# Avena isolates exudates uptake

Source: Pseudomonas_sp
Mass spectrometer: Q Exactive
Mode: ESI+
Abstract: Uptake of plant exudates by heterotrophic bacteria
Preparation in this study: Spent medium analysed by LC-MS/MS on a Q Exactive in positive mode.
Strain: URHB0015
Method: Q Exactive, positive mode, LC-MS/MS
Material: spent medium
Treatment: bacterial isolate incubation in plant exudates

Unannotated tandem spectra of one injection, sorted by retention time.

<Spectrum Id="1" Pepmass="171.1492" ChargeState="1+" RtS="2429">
<mz_values>72.045 83.087 89.072 118.950 171.150</mz_values>
<intensity_values>41.53 6.63 79.74 2.69 100.00</intensity_values>
</Spectrum>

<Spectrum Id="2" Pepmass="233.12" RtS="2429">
<mz_values>69.035 83.015 121.029 129.853 144.993 149.060 172.985 205.123 206.126 233.117</mz_values>
<intensity_values>3.14 2.91 3.78 2.96 4.38 100.00 3.03 91.99 3.94 35.40</intensity_values>
</Spectrum>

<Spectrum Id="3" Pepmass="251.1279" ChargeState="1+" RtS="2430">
<mz_values>59.050 69.035 81.071 98.985 136.062 149.060 205.123 233.118 234.121 241.988</mz_values>
<intensity_values>5.22 6.35 4.04 47.27 5.25 56.79 56.05 100.00 4.98 17.36</intensity_values>
</Spectrum>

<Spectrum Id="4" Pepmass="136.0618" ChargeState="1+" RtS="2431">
<mz_values>67.055 93.071 94.040 95.086 95.854 107.086 108.013 109.102 122.074 136.062</mz_values>
<intensity_values>1.18 2.17 1.26 1.40 1.04 1.40 0.89 0.93 0.95 100.00</intensity_values>
</Spectrum>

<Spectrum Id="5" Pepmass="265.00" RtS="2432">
<mz_values>93.892 117.049 120.853 149.060 154.914 180.077 219.139 223.977 241.988 256.003</mz_values>
<intensity_values>4.38 4.49 5.04 7.25 4.89 4.90 5.80 33.35 100.00 27.08</intensity_values>
</Spectrum>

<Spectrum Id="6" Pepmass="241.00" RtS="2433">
<mz_values>55.972 60.046 111.101 163.797 213.993 223.977 232.004</mz_values>
<intensity_values>14.30 22.45 15.23 19.26 100.00 35.18 95.04</intensity_values>
</Spectrum>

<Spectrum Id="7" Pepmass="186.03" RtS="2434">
<mz_values>56.071 83.086 88.022 130.939 138.055 163.019 181.029</mz_values>
<intensity_values>4.52 10.78 100.00 4.62 6.23 99.90 78.86</intensity_values>
</Spectrum>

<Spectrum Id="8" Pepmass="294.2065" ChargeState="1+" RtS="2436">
<mz_values>85.029 100.040 116.877 128.954 206.828 221.118 237.904 251.871 277.180 294.208</mz_values>
<intensity_values>66.11 7.12 5.83 9.44 6.99 100.00 6.18 6.37 29.32 12.07</intensity_values>
</Spectrum>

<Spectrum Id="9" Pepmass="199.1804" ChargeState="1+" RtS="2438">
<mz_values>55.055 69.071 74.097 76.962 100.076 111.118 116.139 117.103 175.988 199.182</mz_values>
<intensity_values>3.09 43.80 100.00 2.09 27.98 49.95 2.44 2.41 3.04 35.50</intensity_values>
</Spectrum>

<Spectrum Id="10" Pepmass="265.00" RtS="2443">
<mz_values>196.966 223.977 241.988 256.004 265.004</mz_values>
<intensity_values>2.18 37.94 100.00 29.20 84.08</intensity_values>
</Spectrum>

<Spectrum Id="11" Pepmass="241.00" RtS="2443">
<mz_values>60.045 69.984 86.976 165.066 213.993 223.978 232.004</mz_values>
<intensity_values>15.19 6.56 6.54 7.29 100.00 66.29 74.07</intensity_values>
</Spectrum>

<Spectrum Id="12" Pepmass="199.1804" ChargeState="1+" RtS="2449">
<mz_values>57.071 69.071 72.046 74.097 78.060 83.087 100.076 111.118 199.181</mz_values>
<intensity_values>2.26 28.12 2.94 100.00 2.09 3.78 34.16 33.08 34.59</intensity_values>
</Spectrum>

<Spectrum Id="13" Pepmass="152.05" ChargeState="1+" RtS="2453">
<mz_values>58.066 59.074 86.916 120.942 152.048</mz_values>
<intensity_values>18.23 29.88 1.74 1.99 100.00</intensity_values>
</Spectrum>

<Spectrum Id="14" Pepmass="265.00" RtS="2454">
<mz_values>223.977 241.988 256.004</mz_values>
<intensity_values>37.60 100.00 28.42</intensity_values>
</Spectrum>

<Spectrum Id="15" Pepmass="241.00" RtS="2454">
<mz_values>60.045 90.088 107.141 107.975 141.917 151.151 213.993 223.977 232.004</mz_values>
<intensity_values>25.14 5.44 5.78 6.50 5.32 6.27 100.00 49.43 88.90</intensity_values>
</Spectrum>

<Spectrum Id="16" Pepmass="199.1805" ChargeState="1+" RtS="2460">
<mz_values>69.071 72.045 74.097 100.077 111.118 124.973 175.897 199.181</mz_values>
<intensity_values>16.81 2.75 100.00 28.30 23.91 2.59 2.34 35.03</intensity_values>
</Spectrum>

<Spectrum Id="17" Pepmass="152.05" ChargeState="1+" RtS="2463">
<mz_values>58.066 59.074 140.969 152.048</mz_values>
<intensity_values>20.53 26.76 2.00 100.00</intensity_values>
</Spectrum>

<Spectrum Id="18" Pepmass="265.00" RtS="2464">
<mz_values>223.977 241.988 256.004</mz_values>
<intensity_values>31.84 100.00 28.15</intensity_values>
</Spectrum>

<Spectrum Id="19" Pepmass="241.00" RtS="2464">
<mz_values>60.046 212.827 213.993 223.978 232.004</mz_values>
<intensity_values>12.19 6.11 100.00 60.61 97.90</intensity_values>
</Spectrum>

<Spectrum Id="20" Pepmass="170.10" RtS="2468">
<mz_values>72.045 83.086 84.919 89.072 170.097</mz_values>
<intensity_values>52.73 5.54 4.21 95.36 100.00</intensity_values>
</Spectrum>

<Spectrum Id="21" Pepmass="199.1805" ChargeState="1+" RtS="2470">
<mz_values>69.071 69.919 74.097 75.101 83.087 94.864 100.076 111.117 117.103 199.181</mz_values>
<intensity_values>19.85 2.80 100.00 2.46 3.13 2.26 26.78 19.51 2.74 36.18</intensity_values>
</Spectrum>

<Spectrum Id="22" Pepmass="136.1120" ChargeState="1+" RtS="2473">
<mz_values>63.064 94.066 99.935 136.113</mz_values>
<intensity_values>3.74 6.38 4.35 100.00</intensity_values>
</Spectrum>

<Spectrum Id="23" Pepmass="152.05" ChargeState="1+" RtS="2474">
<mz_values>58.066 59.074 61.092 64.988 152.048</mz_values>
<intensity_values>23.73 25.95 2.03 2.30 100.00</intensity_values>
</Spectrum>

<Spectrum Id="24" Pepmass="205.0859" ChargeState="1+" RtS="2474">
<mz_values>57.071 116.053 149.024 195.880</mz_values>
<intensity_values>16.83 11.46 100.00 2.71</intensity_values>
</Spectrum>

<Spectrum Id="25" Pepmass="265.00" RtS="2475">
<mz_values>223.977 241.988 256.004</mz_values>
<intensity_values>32.59 100.00 22.46</intensity_values>
</Spectrum>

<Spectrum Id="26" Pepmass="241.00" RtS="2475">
<mz_values>60.046 142.947 212.835 213.993 223.977 232.004</mz_values>
<intensity_values>7.54 5.33 5.64 100.00 54.42 78.71</intensity_values>
</Spectrum>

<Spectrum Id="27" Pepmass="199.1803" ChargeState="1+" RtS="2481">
<mz_values>67.002 69.071 74.097 100.076 111.117 157.808 190.783 199.181</mz_values>
<intensity_values>2.61 20.39 100.00 33.98 31.79 2.98 3.51 45.43</intensity_values>
</Spectrum>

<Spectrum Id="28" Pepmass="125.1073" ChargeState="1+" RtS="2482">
<mz_values>67.105 111.021 125.108</mz_values>
<intensity_values>3.58 26.73 100.00</intensity_values>
</Spectrum>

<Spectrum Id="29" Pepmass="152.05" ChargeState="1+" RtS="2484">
<mz_values>58.066 59.074 72.980 81.952 152.048</mz_values>
<intensity_values>21.35 23.82 2.41 2.63 100.00</intensity_values>
</Spectrum>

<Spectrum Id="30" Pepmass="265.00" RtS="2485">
<mz_values>223.977 241.988 256.004</mz_values>
<intensity_values>33.76 100.00 25.15</intensity_values>
</Spectrum>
